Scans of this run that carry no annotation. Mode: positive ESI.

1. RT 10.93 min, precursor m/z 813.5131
[133.1042] 0.03
[184.0662] 0.02
[211.0054] 0.02
[285.1697] 0.02
[317.2045] 0.02
[336.2579] 0.02
[398.1927] 0.02
[446.2239] 0.02
[519.2894] 0.08
[521.2940] 0.02
[535.2894] 0.07
[669.4685] 0.02
[763.4563] 0.02
[813.5115] 1.00

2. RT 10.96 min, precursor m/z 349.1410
[89.0596] 0.05
[91.0521] 0.06
[107.0843] 0.06
[180.0765] 0.08
[181.0546] 0.10
[187.1420] 0.05
[195.0094] 0.06
[215.0197] 0.06
[247.0948] 0.07
[273.2637] 0.05
[314.7509] 0.06
[335.2126] 0.05
[347.2478] 0.06
[349.1438] 1.00

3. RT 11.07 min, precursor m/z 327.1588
[165.0686] 0.06
[199.0764] 0.05
[203.0344] 0.09
[211.0756] 0.09
[213.0529] 0.07
[229.0486] 0.08
[239.0693] 0.27
[241.0495] 0.17
[255.0662] 0.15
[259.0990] 0.13
[271.0960] 0.23
[285.1148] 0.19
[297.1118] 0.31
[327.1604] 1.00

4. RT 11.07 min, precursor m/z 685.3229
[381.2093] 0.15
[424.2257] 0.16
[509.2469] 0.31
[524.2793] 0.16
[525.2900] 0.56
[551.2755] 0.25
[552.2689] 0.25
[639.2855] 1.00
[640.2847] 0.56
[641.3363] 0.70
[642.3351] 0.21
[682.3017] 0.17
[683.4377] 0.28
[685.3278] 0.75

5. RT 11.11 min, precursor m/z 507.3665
[101.0609] 0.01
[188.0982] 0.01
[195.0962] 0.03
[203.0347] 0.02
[229.0864] 0.02
[229.1445] 0.03
[251.1239] 0.01
[269.0783] 0.01
[281.0799] 0.08
[288.0043] 0.01
[373.2139] 0.01
[381.3362] 0.01
[505.2752] 0.02
[507.3644] 1.00

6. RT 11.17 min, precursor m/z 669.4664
[95.0868] 0.06
[181.0822] 0.08
[190.0549] 0.06
[243.1714] 0.06
[333.2055] 0.14
[335.2228] 0.08
[345.2336] 0.10
[349.1403] 0.08
[390.2370] 0.05
[599.2642] 0.07
[666.4472] 0.08
[667.3505] 0.35
[667.4525] 0.56
[669.4712] 1.00

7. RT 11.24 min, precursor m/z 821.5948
[112.1220] 0.01
[147.1131] 0.02
[182.0568] 0.01
[215.1454] 0.01
[303.2309] 0.02
[404.2059] 0.02
[483.3386] 0.02
[484.3712] 0.02
[485.3596] 0.05
[667.1310] 0.01
[817.5532] 0.02
[819.4995] 0.02
[819.5618] 0.02
[821.5953] 1.00

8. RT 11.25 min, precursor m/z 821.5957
[111.0795] 0.02
[143.0855] 0.02
[183.0250] 0.02
[311.1823] 0.02
[338.3409] 0.02
[391.2036] 0.02
[483.3447] 0.04
[485.3611] 0.18
[486.3625] 0.05
[672.2666] 0.02
[817.5214] 0.03
[817.6281] 0.03
[819.3984] 0.02
[821.5978] 1.00

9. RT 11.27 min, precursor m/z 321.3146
[81.0666] 0.12
[97.1010] 0.14
[99.0808] 0.07
[111.1128] 0.08
[135.1185] 0.12
[137.1343] 0.09
[141.1220] 0.06
[170.1508] 0.06
[259.0930] 0.06
[265.1043] 0.10
[282.0773] 0.09
[303.3108] 0.09
[319.2256] 0.11
[321.3163] 1.00

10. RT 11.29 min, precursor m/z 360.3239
[99.1108] 0.04
[125.0596] 0.04
[170.0655] 0.05
[177.0173] 0.04
[220.0846] 0.05
[259.1650] 0.16
[275.1693] 0.04
[279.0964] 0.04
[327.1603] 0.05
[331.0461] 0.06
[344.0960] 0.04
[355.9982] 0.04
[358.3673] 0.10
[360.3221] 1.00

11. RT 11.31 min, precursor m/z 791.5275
[165.0880] 0.04
[455.3504] 0.05
[495.2995] 0.04
[497.3071] 0.11
[498.3134] 0.04
[535.2880] 0.10
[615.4986] 0.04
[625.4485] 0.06
[626.4575] 0.06
[787.5544] 0.04
[789.4235] 0.04
[789.4921] 0.29
[789.5759] 0.06
[791.5308] 1.00

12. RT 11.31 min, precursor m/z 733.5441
[169.0505] 0.01
[243.1321] 0.01
[413.2667] 0.02
[450.2087] 0.01
[454.1323] 0.01
[592.5184] 0.01
[604.5159] 0.01
[607.1731] 0.01
[654.7981] 0.01
[679.6260] 0.01
[729.6145] 0.01
[731.3470] 0.01
[731.5200] 0.02
[733.5458] 1.00

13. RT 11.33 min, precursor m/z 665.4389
[121.1025] 0.06
[125.0593] 0.06
[331.1903] 0.11
[333.2030] 0.35
[334.2023] 0.10
[337.2760] 0.06
[345.2446] 0.10
[387.2167] 0.09
[389.2217] 0.13
[403.1834] 0.07
[594.2845] 0.11
[624.3809] 0.06
[661.5295] 0.08
[665.4360] 1.00

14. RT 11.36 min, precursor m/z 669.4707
[81.0674] 0.04
[243.1692] 0.02
[333.2040] 0.21
[334.2062] 0.05
[335.2201] 0.03
[345.2390] 0.03
[389.2326] 0.14
[390.2310] 0.05
[391.2446] 0.02
[583.3983] 0.03
[584.4053] 0.02
[667.3211] 0.03
[667.4651] 0.03
[669.4703] 1.00

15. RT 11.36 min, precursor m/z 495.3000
[133.0778] 0.07
[209.0840] 0.08
[209.1872] 0.08
[254.1704] 0.07
[265.0884] 0.16
[277.1626] 0.06
[297.2766] 0.07
[391.2368] 0.06
[393.3042] 0.08
[419.3163] 0.06
[439.3533] 0.07
[493.2017] 0.08
[493.3835] 0.16
[495.3031] 1.00

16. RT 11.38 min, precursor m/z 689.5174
[123.0790] 0.08
[137.0590] 0.08
[138.0627] 0.06
[179.1129] 0.05
[193.1095] 0.06
[211.0872] 0.07
[263.1334] 0.06
[431.0792] 0.06
[686.4450] 0.13
[687.3178] 0.05
[687.3717] 0.08
[687.4875] 0.49
[687.5556] 0.13
[689.5180] 1.00

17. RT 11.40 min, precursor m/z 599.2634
[209.0755] 0.01
[243.1706] 0.01
[259.1000] 0.01
[345.2393] 0.01
[483.1795] 0.03
[484.1819] 0.01
[497.1886] 0.01
[498.2034] 0.02
[499.2059] 0.01
[571.2278] 0.01
[572.2357] 0.01
[596.6069] 0.01
[597.4197] 0.01
[599.2635] 1.00

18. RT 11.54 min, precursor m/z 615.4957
[81.0659] 0.10
[93.0664] 0.07
[147.1178] 0.08
[157.1019] 0.08
[179.1767] 0.07
[255.1088] 0.06
[335.2649] 0.08
[336.2578] 0.09
[561.2892] 0.09
[598.4888] 0.09
[612.4766] 0.13
[613.3315] 0.08
[613.4603] 0.14
[615.4916] 1.00

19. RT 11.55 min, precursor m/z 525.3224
[137.0591] 0.03
[158.9660] 0.02
[281.1341] 0.03
[295.1460] 0.03
[311.1465] 0.02
[354.3182] 0.02
[423.3744] 0.02
[463.3669] 0.02
[485.3629] 0.04
[522.6107] 0.02
[523.2238] 0.02
[523.3098] 0.02
[523.5986] 0.02
[525.3229] 1.00

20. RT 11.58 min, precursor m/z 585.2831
[145.1035] 0.08
[149.1328] 0.07
[181.0892] 0.11
[237.1102] 0.11
[259.1275] 0.07
[327.1524] 0.11
[367.2475] 0.08
[539.3314] 0.08
[572.3345] 0.09
[582.4036] 0.12
[582.8950] 0.10
[583.3535] 0.11
[583.4124] 0.12
[585.2867] 1.00

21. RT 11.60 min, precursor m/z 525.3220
[125.0250] 0.05
[137.0934] 0.06
[197.0788] 0.04
[229.0905] 0.08
[265.0843] 0.09
[268.3082] 0.05
[277.1351] 0.04
[287.1570] 0.04
[483.2909] 0.04
[491.4954] 0.05
[522.2295] 0.05
[523.3176] 0.04
[523.5933] 0.04
[525.3221] 1.00

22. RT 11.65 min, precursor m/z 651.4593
[185.1330] 0.07
[211.1015] 0.08
[238.8304] 0.07
[277.1812] 0.11
[313.1222] 0.07
[337.2781] 0.08
[373.2484] 0.14
[377.2246] 0.09
[549.2859] 0.07
[630.4874] 0.07
[648.5462] 0.06
[649.2889] 0.07
[649.4357] 0.07
[651.4592] 1.00

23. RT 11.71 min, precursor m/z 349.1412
[81.0287] 0.05
[85.0681] 0.09
[111.1142] 0.10
[119.0830] 0.06
[120.0425] 0.05
[123.0797] 0.12
[148.1158] 0.07
[185.1349] 0.07
[220.9714] 0.06
[246.0901] 0.06
[291.0714] 0.07
[347.1904] 0.10
[347.2445] 0.08
[349.1451] 1.00

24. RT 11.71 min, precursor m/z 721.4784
[95.0845] 0.21
[147.1143] 0.16
[148.9971] 0.81
[556.5243] 0.28
[575.5025] 0.15
[595.4746] 0.20
[597.4911] 0.36
[598.4993] 0.15
[599.5004] 0.57
[600.4961] 0.17
[717.5413] 0.20
[718.5564] 0.49
[719.5383] 0.20
[721.4832] 1.00

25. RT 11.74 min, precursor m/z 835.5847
[195.0948] 0.04
[219.1738] 0.04
[238.1579] 0.04
[275.2020] 0.08
[313.2867] 0.04
[587.4816] 0.05
[588.4856] 0.04
[653.5298] 0.06
[671.5399] 0.80
[672.5404] 0.33
[673.5449] 0.10
[817.5820] 0.06
[833.5809] 0.15
[835.5865] 1.00

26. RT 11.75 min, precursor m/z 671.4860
[243.1805] 0.03
[333.2083] 0.04
[335.2209] 0.15
[337.2761] 0.06
[345.2409] 0.04
[349.1471] 0.05
[391.2452] 0.04
[571.3890] 0.03
[668.4006] 0.04
[668.4696] 0.05
[669.3967] 0.04
[669.4581] 0.07
[669.5765] 0.04
[671.4890] 1.00

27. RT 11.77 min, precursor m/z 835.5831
[179.1485] 0.04
[187.0370] 0.10
[275.1697] 0.04
[313.2722] 0.06
[314.2627] 0.03
[587.4686] 0.08
[654.5211] 0.04
[671.5366] 0.69
[672.5397] 0.23
[673.5438] 0.13
[818.5491] 0.04
[831.5970] 0.06
[833.5464] 0.07
[835.5811] 1.00

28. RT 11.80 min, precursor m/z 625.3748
[85.0998] 0.03
[111.1177] 0.04
[149.1300] 0.04
[183.0439] 0.04
[313.2716] 0.11
[340.3560] 0.03
[497.4227] 0.42
[498.4259] 0.14
[562.2961] 0.03
[609.4507] 0.06
[622.0344] 0.08
[622.3094] 0.14
[623.3231] 0.06
[625.3764] 1.00

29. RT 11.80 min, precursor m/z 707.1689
[207.0345] 0.04
[226.0417] 0.05
[267.0009] 0.04
[267.1218] 0.05
[296.1012] 0.04
[299.0623] 0.06
[369.1487] 0.05
[373.1037] 0.05
[430.1051] 0.05
[431.0919] 0.05
[646.4689] 0.09
[663.9989] 0.05
[703.5711] 0.05
[707.1673] 1.00

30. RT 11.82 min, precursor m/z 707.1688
[111.0507] 0.06
[225.0414] 0.06
[266.9976] 0.07
[272.2129] 0.06
[276.2771] 0.15
[284.0552] 0.08
[383.1814] 0.07
[407.2122] 0.10
[420.2882] 0.07
[475.2317] 0.08
[577.5077] 0.14
[704.2755] 0.07
[705.2653] 0.07
[707.1701] 1.00

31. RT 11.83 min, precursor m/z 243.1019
[131.0483] 0.38
[145.0634] 0.16
[155.0806] 0.10
[159.0421] 0.14
[175.0406] 0.19
[185.0571] 0.17
[187.0409] 0.23
[189.0538] 0.60
[199.0724] 0.10
[201.0520] 0.17
[202.0585] 0.09
[203.0715] 0.13
[211.0735] 0.14
[243.1022] 1.00

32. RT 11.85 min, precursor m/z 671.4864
[125.0939] 0.02
[333.2032] 0.02
[334.1985] 0.03
[339.2952] 0.02
[345.2413] 0.03
[349.1317] 0.03
[389.2313] 0.09
[472.3433] 0.02
[549.4893] 0.03
[585.4185] 0.03
[668.3892] 0.02
[668.4558] 0.09
[669.4736] 0.04
[671.4883] 1.00

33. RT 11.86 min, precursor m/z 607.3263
[349.1425] 0.05
[447.2181] 0.07
[449.2305] 0.08
[450.2428] 0.04
[461.2368] 0.12
[462.2352] 0.05
[533.2783] 0.04
[561.2844] 0.35
[562.2847] 0.12
[563.2840] 0.06
[579.3229] 0.04
[605.4364] 0.06
[605.7311] 0.04
[607.3280] 1.00

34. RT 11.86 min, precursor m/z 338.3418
[83.0833] 0.10
[97.0636] 0.13
[97.1003] 0.09
[109.0994] 0.14
[111.1189] 0.12
[114.0900] 0.12
[128.1047] 0.12
[135.1178] 0.16
[163.1523] 0.10
[170.1519] 0.14
[321.3198] 0.12
[335.2630] 0.09
[336.2769] 0.12
[338.3433] 1.00

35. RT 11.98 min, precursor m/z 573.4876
[81.0701] 0.09
[93.0688] 0.13
[95.0848] 0.10
[109.1015] 0.10
[119.0865] 0.11
[121.0308] 0.09
[143.0838] 0.08
[239.2363] 0.08
[243.1723] 0.16
[272.2138] 0.09
[345.2437] 0.08
[553.5027] 0.12
[558.4834] 0.10
[573.4914] 1.00

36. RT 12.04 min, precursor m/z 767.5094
[151.0730] 0.08
[158.0604] 0.05
[191.1039] 0.06
[194.9923] 0.11
[197.0113] 0.07
[291.1920] 0.06
[331.2627] 0.06
[332.2876] 0.06
[455.2437] 0.14
[603.4598] 0.39
[604.4626] 0.13
[764.5869] 0.08
[765.0182] 0.08
[767.5070] 1.00

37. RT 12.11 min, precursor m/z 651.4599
[109.1015] 0.09
[259.1114] 0.07
[277.1835] 0.07
[353.1933] 0.09
[373.2313] 0.07
[479.3669] 0.08
[523.4371] 0.07
[648.3390] 0.09
[648.4864] 0.55
[649.3231] 0.07
[649.3595] 0.09
[649.4899] 0.32
[649.7671] 0.07
[651.4641] 1.00

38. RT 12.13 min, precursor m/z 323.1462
[213.0560] 0.14
[233.8985] 0.10
[239.0678] 0.17
[241.0483] 0.12
[241.0856] 0.10
[255.0669] 0.12
[265.0970] 0.11
[271.0979] 0.11
[281.0790] 0.26
[297.1093] 0.20
[299.0861] 0.11
[321.1265] 0.11
[321.1698] 0.12
[323.1459] 1.00

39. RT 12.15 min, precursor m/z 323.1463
[161.1334] 0.08
[199.0768] 0.07
[211.0710] 0.07
[239.0664] 0.09
[241.0445] 0.22
[255.0653] 0.11
[263.1210] 0.07
[271.0923] 0.16
[281.0777] 0.26
[282.0795] 0.11
[297.1086] 0.20
[299.0936] 0.07
[311.1300] 0.09
[323.1457] 1.00

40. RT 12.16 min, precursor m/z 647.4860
[95.0825] 0.02
[313.2775] 0.02
[315.2003] 0.02
[335.2215] 0.08
[391.2469] 0.09
[392.2500] 0.02
[644.0808] 0.02
[644.4801] 0.02
[644.5253] 0.04
[645.3545] 0.02
[645.4189] 0.03
[645.4705] 0.11
[645.5379] 0.02
[647.4881] 1.00

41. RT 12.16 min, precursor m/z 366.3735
[79.0553] 0.09
[83.0842] 0.11
[85.1021] 0.09
[97.0985] 0.12
[135.1196] 0.14
[142.1205] 0.11
[198.0421] 0.09
[229.0999] 0.11
[251.2698] 0.10
[293.1315] 0.09
[331.3340] 0.12
[349.3432] 0.19
[350.3500] 0.16
[366.3740] 1.00

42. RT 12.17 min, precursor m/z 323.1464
[152.0632] 0.09
[157.1029] 0.08
[168.0540] 0.12
[239.0705] 0.14
[243.9001] 0.08
[255.0612] 0.14
[269.1198] 0.12
[271.0981] 0.14
[281.0871] 0.28
[282.0739] 0.12
[297.1132] 0.20
[311.1263] 0.11
[321.1714] 0.10
[323.1480] 1.00

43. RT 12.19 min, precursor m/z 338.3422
[81.0671] 0.23
[83.0837] 0.12
[93.0711] 0.16
[95.0876] 0.14
[100.0772] 0.26
[111.1148] 0.18
[114.0921] 0.20
[201.0609] 0.12
[209.0822] 0.18
[220.2222] 0.12
[241.2327] 0.12
[253.1384] 0.14
[321.3120] 0.28
[338.3452] 1.00

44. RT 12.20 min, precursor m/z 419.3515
[125.0577] 0.06
[137.0551] 0.02
[141.0545] 0.03
[151.0732] 0.02
[153.0539] 1.00
[154.0577] 0.04
[167.0670] 0.03
[389.0836] 0.02
[419.3532] 0.77

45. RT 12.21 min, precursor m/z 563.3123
[211.0955] 0.03
[250.0610] 0.02
[335.1659] 0.03
[351.2175] 0.03
[403.1863] 0.32
[404.1903] 0.07
[429.3915] 0.02
[434.2408] 0.03
[560.4714] 0.04
[560.5154] 0.08
[561.1404] 0.04
[561.3220] 0.04
[561.4798] 0.03
[563.3139] 1.00

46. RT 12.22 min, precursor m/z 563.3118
[85.1022] 0.03
[117.0939] 0.02
[124.0476] 0.02
[175.1329] 0.03
[195.1562] 0.03
[209.0827] 0.03
[403.1888] 0.57
[404.1900] 0.16
[433.1949] 0.03
[502.4294] 0.02
[560.5207] 0.05
[561.2585] 0.02
[561.3646] 0.05
[563.3129] 1.00

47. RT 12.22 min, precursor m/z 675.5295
[262.2529] 0.05
[276.8843] 0.05
[280.2626] 0.06
[297.1309] 0.05
[298.2730] 0.05
[391.2572] 0.05
[551.5081] 0.06
[552.5001] 0.44
[553.5021] 0.21
[657.5188] 0.10
[673.2943] 0.05
[673.3851] 0.05
[673.5034] 0.54
[675.5329] 1.00

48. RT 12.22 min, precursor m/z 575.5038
[81.0275] 0.13
[95.0867] 0.16
[121.1013] 0.18
[125.0584] 0.14
[145.0995] 0.13
[267.0024] 0.13
[282.2849] 0.12
[345.2410] 0.41
[349.1413] 0.30
[350.1429] 0.18
[573.2964] 0.20
[573.4006] 0.11
[573.4976] 0.85
[575.5066] 1.00

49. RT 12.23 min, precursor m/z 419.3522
[125.0590] 0.06
[141.0536] 0.04
[153.0544] 0.85
[154.0586] 0.07
[419.3531] 1.00

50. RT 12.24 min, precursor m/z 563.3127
[80.9468] 0.11
[123.1175] 0.13
[196.1015] 0.14
[282.2757] 0.22
[310.3084] 0.16
[311.3108] 0.11
[325.1184] 0.10
[402.3908] 0.10
[403.1866] 0.67
[404.1898] 0.15
[434.2425] 0.13
[435.2621] 0.09
[560.5181] 0.29
[563.3091] 1.00

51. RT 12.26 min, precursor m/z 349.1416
[90.9768] 0.10
[96.0929] 0.12
[109.0623] 0.11
[179.1474] 0.17
[203.0354] 0.09
[218.9812] 0.16
[227.1363] 0.09
[233.1189] 0.08
[235.0996] 0.14
[236.0881] 0.09
[269.0506] 0.11
[281.0898] 0.14
[308.1860] 0.08
[349.1448] 1.00

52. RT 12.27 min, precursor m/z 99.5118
[79.0007] 0.13
[84.0002] 0.13
[88.0043] 0.57
[93.0021] 0.15
[97.0082] 1.00
[98.0052] 0.42

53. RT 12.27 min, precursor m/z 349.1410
[85.0664] 0.06
[114.9667] 0.07
[123.0790] 0.12
[125.0206] 0.07
[137.0632] 0.09
[205.1142] 0.08
[209.0000] 0.07
[211.0596] 0.10
[228.0770] 0.08
[263.1622] 0.14
[265.0993] 0.07
[309.1414] 0.08
[347.2737] 0.08
[349.1430] 1.00

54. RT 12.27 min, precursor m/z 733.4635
[133.0987] 0.11
[137.0594] 0.37
[147.0438] 0.13
[151.0693] 0.10
[231.1708] 0.10
[277.1759] 0.28
[313.2735] 0.17
[351.2146] 0.09
[411.1078] 0.11
[589.4483] 1.00
[590.4427] 0.56
[607.4458] 0.19
[730.5481] 0.10
[731.5757] 0.12

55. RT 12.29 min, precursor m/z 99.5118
[78.9991] 0.10
[79.9948] 0.20
[88.0041] 0.39
[97.0084] 1.00
[97.0335] 0.10
[97.9008] 0.10
[98.0051] 0.35

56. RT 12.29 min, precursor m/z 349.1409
[135.0794] 0.11
[137.1318] 0.08
[220.1375] 0.09
[246.0922] 0.07
[249.2572] 0.11
[252.1230] 0.08
[262.1621] 0.07
[287.1458] 0.09
[291.1579] 0.07
[317.1743] 0.09
[346.1324] 0.07
[347.1414] 0.13
[347.2181] 0.07
[349.1381] 1.00

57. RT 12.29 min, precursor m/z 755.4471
[148.9950] 0.09
[280.2682] 0.12
[306.2850] 0.08
[335.1935] 0.10
[337.1679] 0.11
[556.5087] 0.11
[574.5265] 0.15
[575.5153] 0.08
[629.4363] 0.61
[630.4402] 0.21
[631.4437] 0.14
[736.5808] 0.20
[737.5849] 0.09
[755.4521] 1.00

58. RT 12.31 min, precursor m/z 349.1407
[85.1014] 0.06
[96.0179] 0.05
[149.0555] 0.05
[159.1181] 0.07
[177.0889] 0.05
[181.1489] 0.06
[189.0118] 0.05
[189.0582] 0.05
[237.1131] 0.05
[251.1649] 0.06
[291.1545] 0.08
[309.1331] 0.05
[347.1103] 0.09
[349.1425] 1.00

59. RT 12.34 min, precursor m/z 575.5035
[95.0843] 0.19
[123.0400] 0.17
[186.1308] 0.22
[203.1825] 0.15
[251.1276] 0.21
[295.1539] 0.14
[345.2372] 0.24
[349.1374] 0.16
[443.2252] 0.15
[572.4123] 0.15
[573.2925] 0.43
[573.3838] 0.26
[573.4799] 0.54
[575.5088] 1.00

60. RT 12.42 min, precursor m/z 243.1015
[131.0505] 0.26
[133.0633] 0.06
[155.0833] 0.18
[159.0481] 0.07
[159.0839] 0.09
[161.0617] 0.06
[175.0358] 0.24
[176.0424] 0.08
[187.0397] 0.31
[187.0756] 0.07
[189.0545] 1.00
[197.0616] 0.14
[201.0552] 0.18
[243.1023] 0.77

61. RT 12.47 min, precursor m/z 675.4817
[147.0447] 0.04
[239.2375] 0.03
[253.1095] 0.02
[277.1812] 0.05
[353.2592] 0.02
[363.2118] 0.39
[364.2187] 0.09
[419.2420] 0.24
[420.2512] 0.03
[421.2505] 0.03
[552.4961] 0.06
[553.5103] 0.04
[673.5087] 0.08
[675.4825] 1.00

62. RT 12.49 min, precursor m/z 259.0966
[189.0553] 0.05
[201.0560] 0.07
[202.0292] 0.03
[202.0865] 0.03
[205.0500] 0.09
[217.0509] 0.07
[217.0872] 0.03
[227.0718] 0.09
[229.0481] 0.31
[229.0823] 0.03
[230.0510] 0.04
[243.0665] 0.09
[244.0732] 0.05
[259.0965] 1.00

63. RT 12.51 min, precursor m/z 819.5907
[81.0668] 0.04
[116.0673] 0.04
[149.0005] 0.02
[423.1987] 0.02
[801.5771] 0.04
[803.5919] 0.03
[815.5669] 0.05
[815.9682] 0.02
[816.0646] 0.04
[816.5596] 0.04
[817.4713] 0.03
[817.5547] 0.03
[817.6097] 0.06
[819.5917] 1.00

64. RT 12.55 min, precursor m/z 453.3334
[119.0860] 0.05
[122.0320] 0.05
[123.0854] 0.08
[185.1055] 0.05
[187.0370] 0.85
[193.0851] 0.05
[223.0944] 0.14
[237.1053] 0.08
[249.0948] 0.06
[309.1371] 0.05
[437.4227] 0.07
[451.2336] 0.15
[451.2685] 0.06
[453.3392] 1.00

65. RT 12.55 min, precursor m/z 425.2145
[135.1172] 0.09
[149.0968] 0.09
[163.1096] 0.18
[165.0896] 1.00
[177.0886] 0.20
[187.1105] 0.11
[191.1071] 0.11
[193.0863] 0.09
[233.1543] 0.19
[247.1666] 0.09
[363.1820] 0.07
[423.2040] 0.13
[423.2423] 0.10
[425.2102] 0.38

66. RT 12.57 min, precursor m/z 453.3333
[187.0363] 1.00
[188.0417] 0.06
[193.1119] 0.03
[195.0995] 0.05
[199.0599] 0.02
[230.0583] 0.02
[265.1008] 0.03
[284.1158] 0.02
[305.2285] 0.03
[368.2575] 0.03
[451.1909] 0.03
[451.2322] 0.05
[451.2726] 0.05
[453.3350] 0.98

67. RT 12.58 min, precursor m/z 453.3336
[187.0359] 0.62
[188.0395] 0.12
[195.1004] 0.01
[205.0453] 0.05
[206.0505] 0.01
[411.1057] 0.02
[451.1974] 0.01
[451.2321] 0.01
[451.2568] 0.02
[451.3011] 0.02
[453.3339] 1.00

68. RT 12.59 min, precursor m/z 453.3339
[123.0408] 0.01
[187.0367] 0.46
[188.0394] 0.02
[205.0459] 0.04
[209.0789] 0.01
[211.0983] 0.01
[451.1917] 0.02
[451.2231] 0.02
[451.2704] 0.01
[453.3343] 1.00

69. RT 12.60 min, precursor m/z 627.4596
[95.0846] 0.19
[123.0428] 0.17
[125.0220] 0.12
[253.1024] 0.14
[315.1943] 0.24
[323.0063] 0.13
[341.0250] 0.15
[369.9003] 0.12
[371.2177] 0.18
[624.6451] 0.19
[625.2588] 0.12
[625.3989] 0.16
[625.5178] 0.13
[627.4616] 1.00

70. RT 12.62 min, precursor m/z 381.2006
[123.0410] 0.34
[183.0415] 0.13
[241.0465] 0.12
[243.1036] 0.13
[253.1048] 0.17
[257.0824] 0.13
[271.0956] 0.22
[305.2054] 0.11
[313.1431] 1.00
[314.1509] 0.30
[379.1693] 0.12
[379.2149] 0.17
[379.2581] 0.13
[381.1970] 0.56

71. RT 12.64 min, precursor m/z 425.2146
[109.1022] 0.09
[123.0414] 0.11
[137.0977] 0.13
[162.0713] 0.09
[163.1105] 0.29
[165.0908] 1.00
[177.0930] 0.06
[191.1055] 0.26
[211.1197] 0.07
[237.0994] 0.07
[289.2216] 0.08
[423.1928] 0.21
[423.2258] 0.08
[425.2115] 0.17

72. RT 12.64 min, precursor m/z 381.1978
[109.0998] 0.21
[125.0217] 0.15
[201.0498] 0.15
[233.1113] 0.19
[245.0858] 0.23
[253.0983] 0.28
[257.0818] 0.47
[271.0958] 0.16
[313.1459] 1.00
[314.1458] 0.39
[321.1803] 0.18
[379.1757] 0.25
[379.3499] 0.18
[381.1935] 0.58

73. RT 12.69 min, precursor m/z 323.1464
[193.0839] 0.08
[213.0560] 0.11
[214.0634] 0.10
[229.0477] 0.08
[235.1331] 0.09
[239.0711] 0.14
[255.0671] 0.14
[259.0954] 0.07
[261.8926] 0.09
[271.0976] 0.07
[281.0797] 0.52
[297.1106] 0.12
[299.0885] 0.09
[323.1482] 1.00

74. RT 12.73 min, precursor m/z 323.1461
[163.1487] 0.11
[213.0513] 0.11
[227.0661] 0.10
[235.1236] 0.09
[239.0708] 0.19
[241.0520] 0.18
[255.0635] 0.15
[261.8995] 0.12
[281.0813] 0.18
[294.0748] 0.13
[299.0815] 0.10
[311.1230] 0.11
[321.1643] 0.09
[323.1458] 1.00

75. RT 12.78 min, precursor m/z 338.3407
[86.0601] 0.12
[95.0843] 0.18
[97.0638] 0.12
[97.1007] 0.16
[107.0872] 0.16
[111.0828] 0.13
[114.0915] 0.11
[121.0265] 0.13
[123.0419] 0.20
[181.0928] 0.12
[251.0864] 0.13
[292.1691] 0.13
[321.3134] 0.17
[338.3435] 1.00

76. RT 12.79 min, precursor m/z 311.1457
[123.0390] 0.32
[123.0823] 0.18
[125.0245] 0.12
[137.0614] 0.11
[142.0792] 0.11
[189.0520] 0.12
[220.9402] 0.13
[222.1162] 0.14
[225.0686] 0.11
[237.1105] 0.11
[271.1022] 0.11
[309.1325] 0.26
[309.1627] 0.21
[311.1501] 1.00

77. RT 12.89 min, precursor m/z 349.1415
[97.0624] 0.09
[121.0992] 0.06
[123.0838] 0.07
[179.1438] 0.05
[195.0563] 0.05
[200.0205] 0.06
[223.1008] 0.06
[289.1358] 0.05
[293.2610] 0.05
[331.2652] 0.05
[347.1505] 0.05
[347.1809] 0.06
[347.2532] 0.08
[349.1440] 1.00

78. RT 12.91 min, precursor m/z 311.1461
[113.0014] 0.14
[137.0603] 0.27
[140.0435] 0.17
[143.0873] 0.18
[159.0462] 0.16
[181.0850] 0.18
[198.0809] 0.15
[239.1154] 0.18
[243.8483] 0.19
[252.1360] 0.21
[253.1394] 0.20
[309.1317] 0.50
[309.1997] 0.21
[311.1429] 1.00

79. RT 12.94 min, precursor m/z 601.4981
[81.0309] 0.07
[135.1174] 0.04
[197.0779] 0.07
[279.1541] 0.04
[281.1391] 0.04
[281.1809] 0.04
[341.1633] 0.04
[345.2421] 0.17
[369.2215] 0.04
[599.2598] 0.04
[599.3212] 0.05
[599.4768] 0.04
[599.5259] 0.10
[601.4938] 1.00

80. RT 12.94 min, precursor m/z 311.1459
[95.0473] 0.10
[125.0182] 0.10
[164.0812] 0.14
[181.0832] 0.23
[182.0940] 0.20
[202.0099] 0.10
[203.0338] 0.12
[205.0138] 0.14
[209.2018] 0.11
[251.0900] 0.11
[295.1137] 0.17
[309.1402] 0.19
[309.1977] 0.11
[311.1477] 1.00

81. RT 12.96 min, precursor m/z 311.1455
[122.0768] 0.19
[123.0399] 0.47
[137.1347] 0.22
[152.0586] 0.18
[177.0865] 0.20
[179.0685] 0.46
[181.0881] 0.31
[197.0772] 0.33
[213.0770] 0.18
[228.2319] 0.22
[237.1059] 0.45
[309.1289] 1.00
[309.1681] 0.33
[311.1493] 0.60

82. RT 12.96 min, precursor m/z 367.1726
[113.0648] 0.19
[123.0429] 0.34
[137.0546] 0.37
[139.0751] 0.17
[164.0793] 0.19
[179.1058] 0.28
[181.0847] 0.25
[183.0656] 0.21
[237.1100] 0.45
[277.1763] 0.17
[303.1796] 0.22
[309.1524] 0.18
[365.2144] 0.41
[367.1755] 1.00

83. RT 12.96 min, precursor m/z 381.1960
[187.0401] 0.09
[203.0336] 0.12
[215.0347] 0.09
[257.0819] 0.24
[258.0884] 0.10
[263.1713] 0.09
[271.0973] 0.14
[272.0976] 0.12
[313.1429] 1.00
[314.1488] 0.37
[379.1388] 0.09
[379.2025] 0.15
[379.2475] 0.16
[381.1918] 0.50

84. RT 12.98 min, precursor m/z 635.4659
[123.0415] 0.13
[248.9554] 0.12
[253.1417] 0.16
[301.0932] 0.10
[435.2764] 0.10
[445.1953] 0.09
[463.3604] 0.13
[562.2843] 0.13
[632.4752] 0.10
[633.1270] 0.11
[633.3427] 0.11
[633.3928] 0.32
[633.4440] 0.14
[635.4688] 1.00

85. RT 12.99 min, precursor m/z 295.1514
[123.0406] 0.23
[136.0917] 0.07
[141.0888] 0.06
[158.9638] 0.11
[179.1023] 0.06
[180.0541] 0.07
[181.0803] 0.08
[185.0549] 0.14
[195.1035] 0.13
[236.8995] 0.09
[237.1183] 0.16
[293.1385] 0.23
[293.1669] 0.12
[295.1529] 1.00

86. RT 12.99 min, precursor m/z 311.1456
[82.9848] 0.14
[97.0989] 0.10
[123.0373] 0.18
[125.0266] 0.11
[137.0596] 0.15
[183.0612] 0.10
[184.9798] 0.12
[199.1069] 0.11
[237.1030] 0.17
[251.1210] 0.14
[251.1558] 0.12
[309.1300] 0.32
[309.1693] 0.17
[311.1494] 1.00

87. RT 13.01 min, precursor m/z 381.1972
[123.0406] 0.16
[137.0643] 0.11
[193.0860] 0.10
[221.1158] 0.11
[239.0101] 0.08
[239.1413] 0.08
[245.0793] 0.09
[249.1064] 0.08
[257.0779] 0.32
[311.1495] 0.08
[313.1470] 1.00
[314.1486] 0.28
[379.1769] 0.15
[381.1972] 0.23

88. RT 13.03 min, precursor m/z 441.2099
[123.0430] 0.55
[137.0582] 0.19
[179.0685] 0.23
[184.1091] 0.16
[191.1061] 0.19
[196.0720] 0.25
[211.0944] 0.24
[237.1076] 0.16
[251.1287] 0.20
[255.1273] 0.16
[367.1711] 0.19
[411.0282] 0.17
[439.2203] 0.94
[441.2117] 1.00

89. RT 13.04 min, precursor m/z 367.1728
[97.0626] 0.30
[123.0417] 1.00
[137.0561] 0.77
[155.1587] 0.25
[181.0814] 0.44
[203.0567] 0.35
[209.0772] 0.35
[223.0956] 0.35
[237.1094] 0.75
[267.0804] 0.25
[279.1126] 0.32
[365.1107] 0.26
[365.1635] 0.62
[365.1883] 0.71

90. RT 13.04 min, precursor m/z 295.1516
[123.0436] 0.21
[234.1087] 0.06
[235.1351] 0.12
[236.1363] 0.07
[237.1095] 0.53
[238.1154] 0.06
[250.9183] 0.07
[251.2039] 0.07
[256.2618] 0.09
[275.2073] 0.08
[276.9883] 0.06
[293.0913] 0.07
[293.1694] 0.09
[295.1533] 1.00

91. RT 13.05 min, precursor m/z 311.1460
[121.1025] 0.14
[137.0606] 0.20
[181.0852] 0.25
[201.1277] 0.13
[237.1146] 0.21
[239.0797] 0.18
[243.0643] 0.22
[253.1453] 0.24
[255.1050] 0.13
[267.1539] 0.12
[309.1309] 0.41
[309.1657] 0.18
[309.1967] 0.14
[311.1427] 1.00

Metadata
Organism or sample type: Citrus sinensis
Acquired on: maXis 4G
Preparation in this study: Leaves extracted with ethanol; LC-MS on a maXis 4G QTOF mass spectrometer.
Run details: extract: ethanol; material: leaf; method: maXis 4G LC-MS
Data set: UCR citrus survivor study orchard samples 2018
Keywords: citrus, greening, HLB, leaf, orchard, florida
